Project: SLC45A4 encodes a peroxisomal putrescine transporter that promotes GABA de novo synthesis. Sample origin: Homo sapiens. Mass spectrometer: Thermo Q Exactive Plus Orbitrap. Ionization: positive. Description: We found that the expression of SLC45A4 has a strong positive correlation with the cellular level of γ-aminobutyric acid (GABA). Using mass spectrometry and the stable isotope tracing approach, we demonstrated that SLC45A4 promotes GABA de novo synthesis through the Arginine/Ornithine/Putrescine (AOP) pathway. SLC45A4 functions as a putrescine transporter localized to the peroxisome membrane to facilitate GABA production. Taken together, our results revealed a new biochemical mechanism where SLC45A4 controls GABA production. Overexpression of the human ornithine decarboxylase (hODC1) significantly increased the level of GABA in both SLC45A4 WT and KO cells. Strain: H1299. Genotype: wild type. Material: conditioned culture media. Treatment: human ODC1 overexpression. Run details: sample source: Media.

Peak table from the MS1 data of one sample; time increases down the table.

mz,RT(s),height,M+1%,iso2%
716.435,319,7.6e4,-,-
305.158,319,6.2e4,-,-
562.846,320,8.4e4,-,-
540.833,320,7.5e4,-,-
430.265,320,6.7e4,-,-
474.292,320,1.0e5,-,-
253.175,320,6.0e4,-,-
651.400,320,5.0e4,-,-
205.033,320,4.8e4,-,-
148.040,320,4.7e4,-,-
585.360,320,4.5e4,-,-
232.047,321,7.5e4,-,-
218.108,321,5.4e4,-,-
174.113,322,6.6e4,-,-
452.278,322,6.3e4,-,-
574.912,322,6.3e4,-,-
322.213,322,8.4e4,-,-
323.197,322,6.5e4,-,-
178.123,323,1.9e5,-,-
203.996,323,6.7e4,-,-
451.289,323,5.0e4,-,-
245.100,324,8.5e4,-,-
183.161,324,5.0e4,-,-
226.165,324,4.6e4,-,-
218.023,324,4.9e4,-,-
319.137,324,4.7e4,-,-
206.078,325,1.4e5,-,-
177.038,325,7.4e4,-,-
183.062,325,6.9e4,-,-
124.024,325,5.8e4,-,-
146.019,325,5.6e4,-,-
247.004,325,5.5e4,-,-
184.057,326,7.4e4,-,-
206.028,326,6.7e4,-,-
120.091,326,4.6e4,-,-
146.981,326,6.5e4,-,-
128.954,326,1.2e5,-,-
280.954,327,1.1e5,-,-
262.982,327,1.1e5,-,-
200.034,327,1.6e5,-,-
166.052,327,1.3e5,-,-
416.250,327,7.5e4,-,-
187.058,327,7.1e4,-,-
309.218,327,6.9e4,-,-
242.053,327,7.2e4,-,-
241.973,327,6.8e4,-,-
256.024,327,6.2e4,-,-
318.264,327,6.1e4,-,-
158.118,327,5.3e4,-,-
141.066,327,4.6e4,-,-
234.027,328,5.0e4,-,-
199.999,328,7.5e4,-,-
159.113,328,5.2e4,-,-
225.072,328,1.6e5,-,-
218.034,329,6.2e4,-,-
611.944,329,4.9e4,-,-
612.943,329,4.6e4,-,-
111.017,330,4.6e4,-,-
186.062,330,1.7e5,-,-
250.995,330,6.6e4,-,-
133.983,330,2.1e5,-,-
160.097,331,5.8e4,-,-
130.061,331,4.7e4,-,-
227.992,331,1.4e5,-,-
210.019,331,5.6e4,-,-
229.987,331,5.4e4,-,-
204.123,333,6.1e4,-,-
158.013,334,5.8e4,-,-
126.022,334,9.6e4,-,-
74.061,334,4.9e4,-,-
429.275,335,5.0e4,-,-
154.005,335,5.2e4,-,-
127.123,336,1.1e5,-,-
446.260,336,4.6e4,-,-
116.046,336,5.8e4,-,-
89.055,336,4.9e4,-,-
162.907,337,1.7e5,-,-
93.022,337,4.6e4,-,-
104.071,337,2.7e5,-,-
203.934,337,6.1e4,-,-
106.087,338,2.8e5,-,-
201.074,338,8.0e4,-,-
144.041,338,2.0e5,-,-
183.102,338,4.9e4,-,-
459.304,339,5.6e4,-,-
401.208,339,1.7e5,25,-
141.984,339,1.6e5,-,-
275.110,339,1.0e5,-,-
335.182,339,7.9e4,-,-
163.109,339,7.0e4,-,-
406.280,339,5.3e4,-,-
437.291,339,5.0e4,-,-
253.128,339,6.1e4,-,-
90.056,339,6.0e4,-,-
197.122,339,4.7e4,-,-
174.014,340,9.9e4,-,-
269.045,340,8.7e4,-,-
233.100,340,4.6e4,-,-
335.106,341,1.9e5,-,-
198.952,341,8.1e4,-,-
197.968,341,1.4e5,-,-
216.028,341,1.3e5,-,-
189.988,341,1.0e5,-,-
123.941,341,4.9e4,-,-
149.957,342,1.0e5,-,-
178.881,342,1.2e5,-,-
304.285,343,4.9e4,-,-
614.939,343,1.5e5,-,-
144.928,343,1.4e5,-,-
278.956,343,7.3e4,-,-
118.075,343,6.3e4,-,-
227.944,343,6.2e4,-,-
174.113,343,5.0e4,-,-
216.942,343,5.1e4,-,-
243.918,344,6.5e4,-,-
78.956,344,2.6e5,-,-
144.048,344,1.6e5,-,-
267.108,344,1.6e5,-,-
379.137,344,7.5e4,-,-
285.953,344,5.0e4,-,-
353.079,344,1.8e5,20,-
191.983,344,1.4e5,-,-
301.116,344,6.7e4,-,-
161.165,344,5.4e4,-,-
321.131,345,2.6e5,-,-
205.962,345,1.7e5,-,-
217.048,345,1.5e5,-,-
139.915,345,1.4e5,-,-
296.928,345,1.2e5,-,-
214.926,345,1.2e5,-,-
314.898,345,9.0e4,-,-
255.952,345,7.9e4,-,-
176.009,345,7.4e4,-,-
409.272,345,6.0e4,-,-
224.908,345,5.8e4,-,-
347.183,345,5.4e4,-,-
207.237,345,5.3e4,-,-
275.089,345,4.6e4,-,-
235.077,345,8.0e4,-,-
122.965,345,7.9e4,-,-
349.126,345,7.7e4,-,-
298.924,345,4.8e4,-,-
291.084,345,1.5e5,-,-
202.969,345,9.1e4,-,-
96.928,346,2.5e5,-,-
305.100,346,1.0e5,-,-
81.989,346,7.7e4,-,-
216.868,346,6.3e4,-,-
191.051,346,5.8e4,-,-
315.084,346,1.8e5,-,-
122.925,346,1.8e5,-,-
261.074,346,1.7e5,-,-
202.926,346,1.2e5,-,-
162.900,346,1.1e5,-,-
593.846,346,6.4e4,-,-
278.952,346,5.6e4,-,-
276.832,346,5.1e4,-,-
232.842,346,4.8e4,-,-
294.930,346,1.9e5,-,-
196.953,346,1.9e5,-,-
289.141,346,1.3e5,-,-
236.916,346,1.3e5,-,-
138.920,346,9.9e4,-,-
257.090,346,7.9e4,-,-
158.040,346,5.8e4,-,-
178.874,347,2.7e5,-,-
231.100,347,2.7e5,-,-
381.110,347,2.4e5,27,-
312.902,347,2.0e5,-,-
365.157,347,1.7e5,-,-
635.856,347,1.5e5,-,-
232.811,347,1.2e5,-,-
409.184,347,1.1e5,-,-
277.084,347,1.1e5,-,-
240.882,347,1.1e5,-,-
453.210,347,7.0e4,-,-
220.942,347,6.6e4,-,-
293.100,347,6.2e4,-,-
203.886,347,5.6e4,-,-
319.116,347,5.5e4,-,-
196.853,347,5.3e4,-,-
393.152,347,4.7e4,-,-
165.931,347,2.9e5,-,-
209.261,347,1.6e5,-,-
255.063,347,8.7e4,-,-
278.838,347,4.6e4,-,-
112.896,348,1.8e5,-,-
193.012,348,1.2e5,-,-
258.074,348,5.0e4,-,-
249.073,348,1.1e5,-,-
213.942,349,2.0e5,-,-
216.837,349,6.7e4,-,-
230.248,349,4.6e4,-,-
244.035,349,6.2e4,-,-
219.027,350,2.5e5,-,-
160.181,350,1.1e5,-,-
204.227,350,2.1e5,-,-
221.007,350,8.7e4,-,-
198.018,350,5.7e4,-,-
316.995,350,5.4e4,-,-
351.213,350,4.6e4,-,-
100.087,351,1.1e5,-,-
126.991,351,8.1e4,-,-
146.109,351,6.3e4,-,-
196.023,351,1.4e5,-,-
118.150,351,9.9e4,-,-
247.058,351,1.5e5,-,-
193.996,351,6.3e4,-,-
454.936,351,4.7e4,-,-
236.018,351,4.6e4,-,-
282.155,351,4.6e4,-,-
273.074,352,2.1e5,-,-
202.001,352,2.0e5,-,-
591.938,352,1.7e5,34,-
252.171,352,1.2e5,-,-
269.018,352,1.1e5,-,-
203.032,352,9.4e4,-,-
535.883,352,8.6e4,-,-
574.912,352,8.5e4,-,-
591.073,352,8.1e4,-,-
133.152,352,8.0e4,-,-
302.101,352,7.9e4,-,-
348.157,352,7.6e4,-,-
550.912,352,7.4e4,-,-
242.029,352,6.7e4,-,-
567.940,352,6.6e4,-,-
260.044,352,5.7e4,-,-
253.175,352,5.1e4,-,-
218.023,352,4.7e4,-,-
575.099,352,1.2e5,-,-
301.041,352,1.0e5,-,-
553.914,352,6.8e4,-,-
193.108,352,6.2e4,-,-
147.171,352,7.8e4,-,-
375.098,352,5.7e4,-,-
300.048,353,9.7e4,-,-
178.108,353,4.9e4,-,-
94.066,353,4.7e4,-,-
553.117,353,1.5e5,-,-
184.046,353,1.3e5,-,-
127.087,353,9.9e4,-,-
177.143,353,9.5e4,-,-
595.933,353,9.5e4,-,-
130.142,353,9.0e4,-,-
335.182,353,8.4e4,-,-
332.982,353,8.4e4,-,-
111.067,353,6.5e4,-,-
312.165,353,5.8e4,-,-
118.066,353,5.6e4,-,-
438.379,353,4.9e4,-,-
578.906,353,2.6e5,22,-
221.140,353,1.7e5,-,-
156.042,353,1.2e5,-,-
559.124,353,7.9e4,-,-
611.944,353,7.4e4,-,-
573.912,353,6.8e4,-,-
230.248,353,6.0e4,-,-
145.097,353,6.0e4,-,-
208.133,353,5.5e4,-,-
75.101,353,4.8e4,-,-
537.144,354,2.7e5,17,-
150.190,354,1.1e5,-,-
183.051,354,7.8e4,-,-
146.118,354,6.9e4,-,-
155.118,354,6.0e4,-,-
576.911,354,6.0e4,-,-
270.155,354,1.6e5,-,-
159.970,354,1.3e5,-,-
175.097,354,8.3e4,-,-
304.111,354,6.2e4,-,-
276.036,354,5.0e4,-,-
158.097,354,4.5e4,-,-
462.117,354,2.5e5,-,-
420.279,354,1.4e5,-,-
245.234,354,7.3e4,-,-
222.113,354,6.0e4,-,-
174.113,354,5.9e4,-,-
318.264,354,5.6e4,-,-
141.066,354,5.5e4,-,-
151.182,354,5.4e4,-,-
119.085,354,4.6e4,-,-
283.144,355,2.9e5,-,-
240.028,355,2.5e5,-,-
753.255,355,2.4e5,33,-
281.056,355,2.2e5,-,-
275.047,355,1.2e5,-,-
384.264,355,1.1e5,-,-
775.240,355,1.0e5,-,-
490.270,355,1.0e5,-,-
562.344,355,7.5e4,-,-
759.266,355,6.6e4,-,-
592.390,355,6.5e4,-,-
351.213,355,6.3e4,-,-
194.154,355,6.1e4,-,-
337.074,355,5.8e4,-,-
185.081,355,5.2e4,-,-
160.097,355,5.0e4,-,-
120.091,355,4.7e4,-,-
336.052,355,2.5e5,-,-
153.209,355,2.1e5,-,-
715.304,355,2.0e5,33,-
588.959,355,1.7e5,-,-
300.159,355,1.2e5,-,-
237.091,355,1.2e5,-,-
392.171,355,1.2e5,-,-
303.118,355,1.0e5,-,-
340.165,355,7.4e4,-,-
325.197,355,6.8e4,-,-
504.338,355,6.6e4,-,-
385.090,355,6.0e4,-,-
161.165,355,5.9e4,-,-
82.053,355,5.8e4,-,-
192.123,355,5.1e4,-,-
149.175,355,5.1e4,-,-
327.153,355,4.9e4,-,-
238.165,355,4.6e4,-,-
198.098,355,1.2e5,-,-
242.023,355,1.0e5,-,-
771.223,355,9.8e4,-,-
272.171,355,6.7e4,-,-
183.010,355,6.7e4,-,-
496.179,355,6.1e4,-,-
197.122,355,5.9e4,-,-
117.030,355,5.6e4,-,-
168.102,355,5.5e4,-,-
242.114,355,4.8e4,-,-
129.103,356,1.9e5,-,-
327.133,356,1.0e5,-,-
162.113,356,6.3e4,-,-
416.286,356,6.1e4,-,-
256.133,356,6.1e4,-,-
227.187,356,5.0e4,-,-
260.954,356,4.9e4,-,-
113.116,356,4.7e4,-,-
230.079,356,2.1e5,-,-
382.139,356,1.9e5,-,-
284.164,356,1.8e5,-,-
158.154,356,1.4e5,-,-
338.048,356,1.1e5,-,-
78.119,356,1.1e5,-,-
134.170,356,8.0e4,-,-
555.107,356,7.8e4,-,-
538.119,356,7.2e4,-,-
207.159,356,6.5e4,-,-
548.365,356,6.2e4,-,-
237.144,356,5.3e4,-,-
537.118,356,5.1e4,-,-
304.285,356,5.0e4,-,-
224.128,356,1.6e5,-,-
276.918,356,1.1e5,-,-
185.022,356,9.7e4,-,-
348.112,356,8.3e4,-,-
223.059,356,7.3e4,-,-
157.170,356,7.0e4,-,-
121.040,356,6.2e4,-,-
359.056,356,5.1e4,-,-
282.191,356,5.0e4,-,-
289.293,356,4.8e4,-,-
73.029,356,4.5e4,-,-
276.912,356,8.9e4,-,-
142.134,356,8.1e4,-,-
430.265,356,5.6e4,-,-
155.118,356,5.6e4,-,-
176.005,356,5.6e4,-,-
249.575,356,5.4e4,-,-
166.055,356,5.0e4,-,-
140.046,356,4.9e4,-,-
258.065,357,1.1e5,-,-
200.128,357,6.9e4,-,-
74.061,357,5.9e4,-,-
96.056,357,5.8e4,-,-
186.113,357,4.9e4,-,-
75.092,357,4.6e4,-,-
320.065,357,1.8e5,-,-
257.179,357,9.2e4,-,-
298.186,357,8.3e4,-,-
350.149,357,8.1e4,-,-
259.073,357,7.8e4,-,-
169.127,357,7.3e4,-,-
606.370,357,6.4e4,-,-
134.118,357,6.2e4,-,-
99.091,357,6.2e4,-,-
120.056,357,5.4e4,-,-
146.081,357,5.3e4,-,-
86.061,357,4.9e4,-,-
123.085,357,4.7e4,-,-
155.076,357,4.6e4,-,-
253.175,357,4.5e4,-,-
446.143,357,2.3e5,-,-
84.081,357,2.3e5,-,-
401.207,357,1.5e5,-,-
201.997,357,1.0e5,-,-
139.062,357,7.8e4,-,-
143.118,357,6.4e4,-,-
146.222,357,6.3e4,-,-
294.206,357,5.6e4,-,-
218.024,357,5.4e4,-,-
182.081,357,4.7e4,-,-
144.041,358,2.3e5,-,-
295.026,358,2.3e5,-,-
